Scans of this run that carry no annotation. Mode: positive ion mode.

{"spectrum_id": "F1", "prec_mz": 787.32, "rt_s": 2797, "mz": [249.120, 250.166, 553.296, 554.316, 555.312, 585.318, 586.312, 587.330], "int": [71, 26, 332, 999, 708, 92, 367, 240]}

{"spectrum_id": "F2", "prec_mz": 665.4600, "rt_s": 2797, "mz": [201.030, 209.156, 313.227, 314.248, 433.198, 447.273, 448.393, 463.476, 464.413, 465.323, 466.363, 551.237, 552.219, 596.855, 607.389, 608.343, 609.385, 647.174], "int": [196, 33, 681, 91, 186, 999, 235, 46, 161, 751, 170, 42, 129, 36, 63, 471, 81, 38]}

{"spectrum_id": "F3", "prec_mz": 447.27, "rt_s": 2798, "mz": [131.160, 135.093, 145.122, 165.086, 173.001, 179.195, 191.064, 239.029, 257.291, 311.138, 313.267, 314.335, 341.154, 342.254, 345.087, 355.274, 367.341, 368.297], "int": [30, 165, 30, 42, 26, 27, 64, 108, 41, 25, 999, 112, 187, 39, 35, 120, 113, 35]}

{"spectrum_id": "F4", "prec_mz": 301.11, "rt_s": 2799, "mz": [170.952, 171.909, 189.026, 189.997], "int": [801, 62, 999, 101]}

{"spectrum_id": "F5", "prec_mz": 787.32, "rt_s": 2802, "mz": [249.096, 250.086, 553.454, 554.395, 555.334, 585.345, 586.342, 587.323], "int": [64, 30, 446, 999, 500, 126, 373, 213]}

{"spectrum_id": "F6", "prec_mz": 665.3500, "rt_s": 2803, "mz": [200.999, 309.357, 313.245, 314.302, 433.236, 447.306, 448.320, 463.390, 464.427, 465.292, 466.382, 551.187, 552.167, 596.672, 607.297, 608.291, 609.287, 647.432], "int": [186, 40, 604, 61, 169, 999, 177, 51, 145, 771, 122, 45, 103, 40, 66, 405, 101, 41]}

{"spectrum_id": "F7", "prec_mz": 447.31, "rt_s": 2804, "mz": [131.118, 135.081, 165.101, 173.100, 239.037, 311.143, 313.277, 314.239, 341.295, 342.305, 355.316, 356.189, 367.345, 373.366, 381.269, 405.305], "int": [33, 249, 23, 38, 121, 71, 999, 120, 139, 34, 70, 23, 123, 74, 35, 23]}

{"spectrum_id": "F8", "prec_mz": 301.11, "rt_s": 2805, "mz": [153.167, 170.969, 172.002, 188.981, 190.065], "int": [32, 825, 103, 999, 67]}

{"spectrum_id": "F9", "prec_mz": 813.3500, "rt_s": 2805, "mz": [249.145, 323.119, 581.317, 582.300, 613.291, 614.351, 750.407], "int": [70, 64, 999, 136, 411, 53, 58]}

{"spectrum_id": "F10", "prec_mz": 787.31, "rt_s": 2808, "mz": [249.104, 250.183, 553.314, 554.292, 555.253, 585.359, 586.309, 587.322], "int": [72, 26, 455, 999, 445, 166, 360, 159]}

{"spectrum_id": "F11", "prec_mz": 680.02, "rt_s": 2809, "mz": [200.875, 413.257, 477.326, 478.300, 479.349, 541.114, 542.698, 544.381, 610.665, 612.744, 622.611, 623.236, 632.647, 633.856, 649.079, 661.320, 662.276, 663.441], "int": [218, 282, 298, 884, 768, 339, 339, 309, 646, 674, 349, 235, 293, 398, 246, 781, 388, 999]}

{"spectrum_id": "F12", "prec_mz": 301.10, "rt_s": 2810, "mz": [153.038, 170.977, 172.038, 189.028, 190.073], "int": [35, 999, 49, 747, 127]}

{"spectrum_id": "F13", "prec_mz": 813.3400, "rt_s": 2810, "mz": [249.161, 323.098, 581.304, 582.291, 613.277, 614.391, 750.403, 751.387], "int": [74, 57, 999, 175, 378, 63, 36, 22]}

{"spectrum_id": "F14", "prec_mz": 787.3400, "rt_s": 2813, "mz": [249.074, 250.073, 553.310, 554.325, 555.308, 585.356, 586.327, 587.327], "int": [53, 28, 300, 999, 408, 102, 370, 131]}

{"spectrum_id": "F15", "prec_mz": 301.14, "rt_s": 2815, "mz": [170.946, 171.926, 188.964, 190.028], "int": [941, 124, 999, 63]}

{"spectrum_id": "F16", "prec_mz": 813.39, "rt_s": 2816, "mz": [249.065, 323.138, 581.307, 582.379, 613.317, 614.407, 749.468, 750.320, 751.381], "int": [74, 60, 999, 222, 365, 98, 22, 55, 23]}

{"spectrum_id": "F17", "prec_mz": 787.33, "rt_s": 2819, "mz": [249.120, 250.111, 553.296, 554.290, 555.296, 585.317, 586.312, 587.313], "int": [54, 32, 355, 999, 339, 123, 365, 128]}

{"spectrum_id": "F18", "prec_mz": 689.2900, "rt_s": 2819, "mz": [201.049, 213.144, 231.176, 333.290, 337.289, 457.309, 469.236, 470.466, 471.344, 472.429, 487.305, 488.431, 489.333, 490.315, 625.518, 626.315, 627.400, 671.023], "int": [118, 38, 78, 26, 90, 37, 35, 36, 236, 56, 165, 148, 999, 182, 44, 105, 37, 29]}

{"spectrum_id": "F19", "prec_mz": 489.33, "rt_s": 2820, "mz": [139.068, 144.980, 157.031, 159.073, 161.075, 171.172, 173.135, 213.167, 229.160, 230.052, 231.107, 241.122, 259.212, 333.192, 337.390, 397.386, 415.298, 471.384], "int": [130, 107, 209, 112, 130, 158, 136, 886, 266, 270, 999, 462, 182, 238, 173, 205, 129, 367]}

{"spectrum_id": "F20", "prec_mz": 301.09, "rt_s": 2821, "mz": [170.984, 171.935, 188.903, 189.892], "int": [886, 57, 999, 127]}

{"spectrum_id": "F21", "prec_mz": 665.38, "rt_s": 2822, "mz": [200.982, 213.104, 309.317, 313.227, 314.340, 433.269, 447.291, 448.343, 463.469, 465.334, 466.423, 528.896, 551.272, 552.291, 607.196, 608.302, 609.295, 646.904], "int": [192, 66, 32, 464, 61, 127, 576, 132, 51, 999, 223, 35, 36, 155, 44, 439, 82, 32]}

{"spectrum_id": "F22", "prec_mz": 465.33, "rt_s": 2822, "mz": [135.118, 139.124, 147.038, 157.102, 213.134, 214.115, 217.204, 231.242, 232.085, 235.167, 291.292, 309.258, 313.297, 354.967, 373.438, 374.294, 391.330, 447.298], "int": [74, 291, 70, 160, 999, 62, 245, 62, 66, 182, 72, 257, 424, 88, 314, 82, 313, 227]}

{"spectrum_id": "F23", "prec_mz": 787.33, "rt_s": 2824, "mz": [249.082, 250.173, 553.299, 554.291, 555.266, 585.307, 586.302, 587.414], "int": [48, 28, 355, 999, 314, 104, 386, 121]}

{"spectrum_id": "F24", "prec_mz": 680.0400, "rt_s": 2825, "mz": [413.201, 477.221, 478.294, 479.282, 542.577, 553.340, 610.699, 611.683, 612.777, 622.689, 632.524, 633.569, 648.629, 660.916, 661.593, 662.449, 663.341, 678.512], "int": [363, 406, 827, 616, 352, 211, 528, 362, 479, 242, 331, 520, 212, 208, 393, 252, 803, 999]}

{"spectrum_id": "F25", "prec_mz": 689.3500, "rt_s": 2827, "mz": [200.965, 213.080, 231.186, 241.185, 337.326, 397.342, 457.256, 470.463, 471.350, 472.438, 487.297, 488.347, 489.354, 490.445, 620.702, 625.703, 626.380, 627.365], "int": [121, 38, 85, 24, 58, 26, 28, 41, 176, 39, 34, 114, 999, 197, 27, 45, 82, 30]}

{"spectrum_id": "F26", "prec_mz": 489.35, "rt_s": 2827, "mz": [139.040, 147.072, 157.136, 159.126, 161.047, 171.115, 173.093, 185.135, 213.047, 229.081, 230.139, 231.173, 241.214, 259.169, 333.210, 397.323, 415.444, 471.323], "int": [158, 108, 108, 90, 176, 69, 83, 66, 643, 155, 102, 999, 238, 173, 153, 139, 114, 239]}

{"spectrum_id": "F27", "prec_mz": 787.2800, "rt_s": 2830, "mz": [249.040, 553.391, 554.365, 555.327, 585.315, 586.287, 587.313], "int": [63, 999, 644, 183, 309, 250, 73]}

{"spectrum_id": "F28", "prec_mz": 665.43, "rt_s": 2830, "mz": [201.042, 213.114, 313.271, 314.263, 433.307, 447.275, 448.386, 463.431, 464.487, 465.299, 466.376, 528.807, 552.309, 553.313, 596.764, 607.541, 608.306, 609.376], "int": [188, 58, 350, 50, 80, 520, 98, 73, 212, 999, 223, 35, 128, 32, 47, 106, 510, 113]}

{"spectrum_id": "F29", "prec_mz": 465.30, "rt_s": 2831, "mz": [139.023, 156.814, 213.043, 214.101, 217.174, 231.214, 233.081, 235.156, 257.261, 309.244, 313.174, 355.387, 373.354, 374.348, 391.435, 392.220, 446.840, 447.463], "int": [267, 102, 999, 117, 109, 61, 57, 95, 40, 351, 310, 85, 181, 94, 320, 40, 39, 149]}

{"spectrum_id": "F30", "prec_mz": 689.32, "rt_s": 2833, "mz": [200.956, 213.059, 231.118, 333.290, 337.201, 457.348, 469.295, 470.396, 471.299, 472.418, 487.293, 488.347, 489.302, 490.274, 626.322], "int": [114, 32, 86, 21, 72, 23, 28, 46, 168, 46, 83, 119, 999, 215, 68]}

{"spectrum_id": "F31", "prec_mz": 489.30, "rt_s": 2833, "mz": [139.015, 145.111, 156.975, 161.132, 175.116, 185.131, 213.112, 229.131, 230.172, 231.176, 241.248, 243.108, 259.127, 333.217, 337.295, 397.282, 415.477, 471.382], "int": [127, 69, 78, 212, 66, 95, 563, 79, 89, 999, 242, 64, 169, 160, 66, 99, 71, 216]}

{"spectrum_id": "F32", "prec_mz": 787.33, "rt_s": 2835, "mz": [249.087, 250.199, 553.312, 554.289, 555.294, 585.318, 586.335, 587.364], "int": [51, 24, 349, 999, 298, 133, 376, 123]}

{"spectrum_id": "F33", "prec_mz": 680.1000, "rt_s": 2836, "mz": [413.253, 477.187, 478.206, 479.273, 542.788, 544.634, 552.738, 594.610, 610.692, 611.502, 612.607, 632.783, 660.824, 661.519, 662.523, 663.435, 669.948, 678.420], "int": [184, 211, 248, 216, 253, 99, 142, 87, 362, 113, 151, 89, 297, 199, 323, 999, 93, 222]}

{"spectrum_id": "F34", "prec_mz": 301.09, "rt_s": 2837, "mz": [170.992, 188.934, 189.927], "int": [953, 999, 103]}

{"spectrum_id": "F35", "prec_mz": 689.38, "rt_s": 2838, "mz": [201.045, 213.033, 231.118, 241.141, 337.300, 457.361, 470.276, 471.334, 472.319, 487.278, 488.463, 489.320, 490.300, 620.721, 625.530, 626.345, 627.351], "int": [104, 50, 84, 21, 42, 21, 55, 170, 53, 26, 142, 999, 254, 26, 31, 52, 22]}

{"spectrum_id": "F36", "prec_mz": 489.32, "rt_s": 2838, "mz": [139.022, 145.027, 157.035, 161.130, 173.013, 175.176, 185.172, 199.244, 213.116, 229.206, 230.128, 231.223, 241.134, 259.153, 333.260, 397.290, 415.433, 471.416], "int": [147, 61, 111, 161, 71, 97, 59, 63, 482, 164, 111, 999, 270, 126, 193, 185, 87, 146]}

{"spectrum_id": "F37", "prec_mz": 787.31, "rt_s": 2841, "mz": [249.106, 250.143, 553.468, 554.333, 555.284, 585.346, 586.301, 587.370], "int": [55, 31, 559, 999, 298, 127, 428, 109]}

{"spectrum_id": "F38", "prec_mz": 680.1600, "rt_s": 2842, "mz": [413.233, 476.726, 478.403, 479.399, 541.174, 542.527, 544.485, 552.688, 610.660, 611.681, 612.707, 621.079, 623.452, 632.726, 634.626, 661.293, 663.240, 678.555], "int": [105, 55, 115, 182, 71, 112, 165, 69, 179, 79, 98, 60, 57, 57, 61, 158, 999, 76]}

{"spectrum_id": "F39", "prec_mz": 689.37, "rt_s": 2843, "mz": [201.037, 213.122, 231.193, 241.239, 337.255, 469.180, 470.314, 471.338, 472.405, 487.340, 489.242, 490.280, 609.242, 620.641, 626.296], "int": [114, 37, 83, 22, 37, 23, 62, 128, 28, 36, 999, 217, 21, 20, 52]}

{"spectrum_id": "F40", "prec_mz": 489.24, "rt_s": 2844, "mz": [139.028, 147.022, 156.924, 159.196, 161.156, 171.147, 173.117, 185.176, 199.163, 213.150, 229.027, 230.131, 231.109, 241.194, 259.077, 333.307, 397.372, 471.391], "int": [143, 62, 74, 72, 113, 81, 68, 79, 70, 463, 127, 94, 999, 287, 120, 187, 112, 256]}

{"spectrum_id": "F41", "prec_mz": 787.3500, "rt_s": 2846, "mz": [249.058, 250.200, 553.347, 554.305, 555.286, 585.341, 586.325, 587.304], "int": [45, 35, 335, 999, 287, 94, 409, 106]}

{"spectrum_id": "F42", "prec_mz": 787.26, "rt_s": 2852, "mz": [249.098, 250.109, 553.297, 554.288, 555.300, 585.311, 586.325, 587.388], "int": [51, 25, 508, 999, 273, 185, 350, 100]}

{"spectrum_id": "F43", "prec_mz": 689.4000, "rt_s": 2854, "mz": [201.018, 213.089, 231.089, 337.343, 457.416, 469.247, 470.284, 471.241, 472.244, 487.329, 488.348, 489.321, 490.307, 552.650, 620.693, 626.319], "int": [125, 44, 80, 37, 21, 38, 88, 123, 35, 39, 113, 999, 247, 22, 21, 48]}

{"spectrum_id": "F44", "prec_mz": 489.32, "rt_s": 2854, "mz": [139.020, 157.046, 161.078, 171.047, 173.197, 189.072, 213.151, 229.174, 230.261, 231.130, 232.141, 241.192, 259.213, 273.287, 333.300, 397.211, 470.511, 471.318], "int": [177, 85, 188, 68, 88, 72, 540, 218, 175, 999, 65, 354, 178, 51, 225, 85, 57, 169]}

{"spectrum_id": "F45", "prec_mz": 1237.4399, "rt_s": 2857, "mz": [587.565, 845.629, 1100.399, 1101.597, 1103.087, 1133.349, 1139.343, 1153.546, 1164.295, 1167.488, 1172.643, 1175.564, 1184.447, 1189.875, 1209.779, 1218.479, 1220.887, 1235.695], "int": [316, 295, 399, 474, 321, 396, 405, 304, 372, 370, 313, 715, 364, 287, 686, 579, 367, 999]}

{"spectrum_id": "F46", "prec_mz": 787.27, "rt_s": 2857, "mz": [249.103, 250.174, 553.308, 554.304, 555.299, 585.444, 586.379, 587.338], "int": [48, 22, 392, 999, 266, 169, 348, 97]}

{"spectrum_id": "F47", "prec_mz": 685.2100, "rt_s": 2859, "mz": [201.078, 333.274, 341.001, 342.023, 355.044, 356.072, 428.987, 429.983, 431.071, 467.345, 468.341, 485.242, 548.834, 616.657, 622.121, 623.292, 637.869, 638.771], "int": [103, 65, 466, 195, 178, 64, 999, 385, 186, 442, 61, 181, 119, 74, 275, 311, 69, 56]}

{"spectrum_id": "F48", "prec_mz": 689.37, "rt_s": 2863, "mz": [200.998, 213.145, 231.161, 241.079, 337.319, 469.261, 470.337, 471.322, 472.384, 487.301, 488.473, 489.297, 490.292, 552.827, 620.663, 626.245, 670.401, 671.678], "int": [153, 46, 80, 29, 33, 54, 166, 128, 43, 64, 242, 999, 274, 26, 56, 42, 52, 45]}

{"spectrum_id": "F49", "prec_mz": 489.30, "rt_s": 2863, "mz": [139.059, 145.180, 159.158, 161.108, 171.055, 175.170, 185.134, 189.137, 213.025, 229.133, 231.206, 241.194, 257.008, 259.177, 315.199, 333.383, 397.357, 470.919], "int": [193, 66, 81, 162, 102, 157, 75, 75, 456, 318, 999, 245, 71, 130, 76, 116, 83, 147]}

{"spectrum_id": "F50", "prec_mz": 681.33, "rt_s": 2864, "mz": [546.886, 612.735, 619.321, 663.323, 664.364], "int": [68, 28, 107, 999, 197]}

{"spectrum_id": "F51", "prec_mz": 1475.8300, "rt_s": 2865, "mz": [1002.278, 1040.179, 1222.697, 1247.053, 1252.070, 1265.570, 1317.072, 1327.621, 1332.054, 1337.558, 1361.142, 1416.152, 1428.474, 1429.336, 1438.434, 1441.223, 1446.036, 1457.077], "int": [441, 268, 999, 489, 407, 374, 339, 349, 354, 530, 286, 270, 383, 546, 279, 499, 417, 403]}

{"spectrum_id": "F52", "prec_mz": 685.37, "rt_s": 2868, "mz": [201.041, 333.291, 340.989, 341.971, 343.029, 355.094, 429.020, 429.999, 430.987, 453.218, 467.242, 468.264, 485.330, 548.776, 616.677, 622.224, 623.332, 667.211], "int": [126, 100, 442, 117, 77, 211, 999, 408, 184, 77, 494, 98, 251, 79, 96, 151, 297, 74]}

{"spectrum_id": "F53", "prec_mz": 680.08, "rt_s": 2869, "mz": [413.234, 478.209, 479.339, 542.510, 544.611, 552.797, 562.805, 610.705, 611.624, 612.782, 618.360, 621.552, 632.688, 656.713, 661.413, 662.832, 663.487, 678.558], "int": [150, 85, 133, 148, 173, 73, 115, 274, 97, 219, 74, 90, 226, 83, 214, 409, 999, 287]}

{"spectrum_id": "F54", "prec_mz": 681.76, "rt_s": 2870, "mz": [221.089, 295.679, 341.301, 355.666, 377.903, 384.988, 544.762, 546.953, 612.713, 613.807, 614.713, 619.277, 629.038, 634.625, 650.951, 651.803, 663.280, 664.315], "int": [25, 42, 21, 39, 36, 42, 39, 143, 33, 27, 25, 220, 31, 23, 25, 22, 875, 999]}

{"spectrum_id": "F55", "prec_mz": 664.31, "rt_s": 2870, "mz": [495.315, 496.213, 551.232, 552.195, 607.308, 608.260], "int": [23, 36, 304, 235, 999, 642]}

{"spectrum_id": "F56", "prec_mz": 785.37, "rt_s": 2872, "mz": [249.089, 553.281, 554.352, 585.342, 586.391], "int": [50, 999, 101, 373, 33]}

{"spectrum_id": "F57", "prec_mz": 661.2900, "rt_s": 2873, "mz": [200.988, 213.199, 305.340, 309.280, 443.383, 459.320, 460.241, 461.258, 462.400, 524.801, 592.801, 593.713, 598.309, 599.267], "int": [94, 49, 23, 23, 39, 127, 295, 999, 176, 29, 30, 21, 85, 46]}

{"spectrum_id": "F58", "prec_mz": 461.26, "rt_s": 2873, "mz": [132.981, 139.046, 147.076, 155.105, 157.089, 161.074, 171.138, 187.199, 189.208, 213.159, 227.041, 229.109, 230.210, 231.191, 249.223, 305.223, 369.150, 387.157], "int": [53, 186, 97, 40, 151, 58, 62, 48, 67, 999, 65, 94, 48, 242, 44, 141, 81, 45]}

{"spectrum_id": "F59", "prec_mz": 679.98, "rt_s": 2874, "mz": [413.354, 479.331, 504.664, 542.665, 543.663, 544.822, 554.762, 610.640, 611.716, 612.835, 620.609, 622.678, 632.881, 633.990, 654.164, 661.475, 662.581, 663.425], "int": [107, 112, 90, 257, 149, 205, 100, 359, 162, 300, 99, 150, 273, 103, 112, 451, 268, 999]}

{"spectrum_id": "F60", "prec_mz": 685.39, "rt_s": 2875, "mz": [201.056, 209.138, 333.277, 340.953, 341.987, 343.072, 355.020, 428.978, 430.044, 431.020, 453.235, 467.291, 468.313, 485.212, 486.386, 621.482, 622.249, 623.352], "int": [186, 91, 152, 452, 204, 113, 228, 999, 450, 231, 147, 797, 127, 437, 105, 107, 191, 472]}

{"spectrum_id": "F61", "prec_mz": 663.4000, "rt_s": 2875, "mz": [201.033, 213.221, 444.302, 445.404, 461.129, 462.247, 463.289, 464.353, 495.255, 526.806, 551.212, 552.238, 594.737, 607.288, 608.274, 616.516], "int": [103, 38, 29, 68, 202, 453, 640, 136, 60, 26, 459, 42, 44, 999, 110, 25]}

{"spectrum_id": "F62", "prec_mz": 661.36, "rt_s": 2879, "mz": [201.059, 213.087, 231.172, 305.133, 443.416, 459.232, 460.386, 461.306, 462.294, 592.721, 598.301, 599.359], "int": [109, 62, 31, 25, 38, 88, 283, 999, 183, 28, 65, 54]}

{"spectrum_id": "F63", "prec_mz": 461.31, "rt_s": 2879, "mz": [139.052, 143.064, 145.107, 147.049, 157.078, 159.124, 171.109, 173.002, 187.105, 189.110, 213.139, 214.193, 227.170, 229.050, 230.173, 231.178, 305.232, 443.301], "int": [244, 53, 67, 66, 151, 46, 78, 51, 69, 68, 999, 61, 57, 81, 52, 298, 310, 79]}

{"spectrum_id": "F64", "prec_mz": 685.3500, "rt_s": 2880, "mz": [200.965, 209.011, 266.935, 333.318, 340.960, 342.009, 355.073, 393.314, 428.969, 429.987, 431.074, 467.259, 468.338, 485.219, 486.316, 622.281, 623.370, 667.084], "int": [165, 130, 100, 208, 484, 132, 189, 89, 999, 414, 156, 905, 217, 414, 134, 359, 299, 97]}

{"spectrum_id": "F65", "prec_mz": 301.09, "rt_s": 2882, "mz": [171.010, 172.010, 188.971, 190.136], "int": [568, 101, 999, 87]}

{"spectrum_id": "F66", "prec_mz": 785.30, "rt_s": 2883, "mz": [249.135, 553.304, 554.342, 585.292, 586.259], "int": [71, 999, 112, 371, 39]}

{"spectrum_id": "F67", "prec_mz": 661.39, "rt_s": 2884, "mz": [200.968, 213.136, 231.177, 443.295, 459.276, 460.246, 461.284, 462.317, 524.885, 592.692, 598.263, 599.280, 643.174], "int": [105, 59, 24, 30, 55, 156, 999, 214, 21, 27, 50, 47, 20]}

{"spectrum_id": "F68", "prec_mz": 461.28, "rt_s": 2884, "mz": [129.053, 133.044, 139.103, 146.954, 154.981, 156.977, 159.135, 170.983, 175.024, 185.172, 189.156, 203.136, 213.136, 214.043, 229.221, 231.123, 305.213, 443.318], "int": [53, 45, 217, 80, 79, 166, 49, 133, 42, 47, 47, 48, 999, 62, 45, 253, 220, 48]}

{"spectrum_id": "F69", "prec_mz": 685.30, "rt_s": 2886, "mz": [200.932, 209.013, 333.313, 340.951, 341.978, 355.000, 356.088, 428.969, 429.992, 431.067, 453.174, 467.342, 468.380, 485.180, 549.087, 621.309, 622.300, 623.277], "int": [211, 135, 172, 391, 122, 202, 103, 999, 338, 205, 152, 752, 171, 425, 87, 125, 450, 239]}

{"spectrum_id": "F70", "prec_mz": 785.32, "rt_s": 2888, "mz": [249.079, 553.293, 554.385, 585.324, 586.352], "int": [56, 999, 144, 332, 55]}

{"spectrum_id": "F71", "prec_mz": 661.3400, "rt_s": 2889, "mz": [201.027, 213.191, 443.413, 459.318, 460.455, 461.319, 462.283, 592.800, 598.267, 599.295], "int": [117, 77, 36, 50, 169, 999, 205, 20, 44, 27]}

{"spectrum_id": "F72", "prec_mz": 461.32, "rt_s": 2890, "mz": [139.105, 143.127, 144.957, 147.131, 156.992, 159.107, 171.083, 184.996, 187.099, 189.010, 203.120, 213.176, 227.169, 229.050, 230.033, 231.245, 305.231, 443.351], "int": [199, 43, 42, 81, 168, 45, 82, 37, 50, 72, 53, 999, 36, 76, 39, 267, 188, 47]}

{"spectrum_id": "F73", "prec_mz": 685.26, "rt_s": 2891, "mz": [201.053, 333.225, 341.039, 342.083, 355.028, 356.039, 429.006, 429.934, 431.086, 453.226, 467.292, 468.337, 485.302, 486.312, 616.684, 621.390, 622.306, 623.261], "int": [144, 189, 426, 110, 144, 108, 999, 371, 142, 118, 975, 194, 420, 98, 89, 164, 455, 268]}

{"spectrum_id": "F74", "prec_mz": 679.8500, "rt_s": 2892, "mz": [413.303, 542.726, 544.806, 552.775, 594.678, 605.317, 610.773, 611.716, 612.640, 616.708, 617.334, 622.673, 632.664, 633.771, 660.444, 661.524, 662.224, 663.185], "int": [650, 510, 383, 262, 185, 184, 970, 377, 806, 172, 430, 175, 412, 287, 461, 661, 446, 999]}

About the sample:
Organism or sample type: Ostreococcus marinus
Mass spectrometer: LTQ XL
Study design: Total lipid extracts of five marine eukaryotic phytoplankton cultures were profiled by intact polar lipid mass spectrometry in positive mode. The design compares lipid profiles across different phytoplankton species, with one Pelagomonas culture grown without iron.
Preparation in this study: Total lipid extracts of phytoplankton cultures analysed by LC-MS on an LTQ XL in positive ion mode.
Method: LTQ XL, positive mode
Extract: total lipid extract
Project: Eukaryotic marine phytoplankton cultures total lipid extracts positive mode
Tags: intact polar lipids, eukaryotic marine phytoplankton, phytoplankton cultures, lipids
Accession: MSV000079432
